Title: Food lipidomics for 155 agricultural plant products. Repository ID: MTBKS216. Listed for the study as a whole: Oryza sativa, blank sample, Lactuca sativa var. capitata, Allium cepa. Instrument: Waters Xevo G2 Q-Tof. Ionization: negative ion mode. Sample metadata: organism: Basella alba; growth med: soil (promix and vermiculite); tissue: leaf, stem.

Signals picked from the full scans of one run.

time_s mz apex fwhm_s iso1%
4 197.807 8.8e2 4 -
11 178.844 1.3e3 3 -
11 197.809 8.2e2 3 -
13 221.844 8.0e2 1 -
14 146.966 1.2e3 3 -
15 563.143 7.4e4 6 28
15 647.109 4.8e3 5 -
15 631.130 1.5e3 6 -
16 431.100 8.4e4 7 22
16 325.094 6.7e3 4 -
16 355.105 5.7e3 5 20
16 593.154 4.9e3 7 26
16 341.093 4.3e3 6 -
16 112.987 3.3e3 5 -
16 499.092 1.3e3 4 -
17 173.009 7.4e3 5 8
17 142.999 6.2e3 5 -
17 311.057 2.4e3 6 -
17 413.091 1.6e3 6 -
17 545.130 9.9e2 4 -
17 175.026 9.3e2 5 -
19 447.094 4.5e3 9 29
19 995.251 4.5e3 5 52
19 626.142 2.7e3 6 49
19 1127.299 9.2e2 4 -
20 863.209 4.2e3 5 -
20 178.843 3.0e3 6 -
20 510.093 2.0e3 5 28
20 176.844 1.8e3 8 -
25 180.923 1.3e3 2 -
25 180.839 1.0e3 9 -
27 431.098 1.0e3 5 -
29 219.845 9.9e2 2 -
31 219.849 1.3e3 2 -
31 176.843 1.0e3 4 -
36 221.845 8.6e2 4 -
37 176.842 8.9e2 3 -
38 221.842 1.0e3 4 -
39 197.809 9.3e2 6 -
44 176.845 1.1e3 6 -
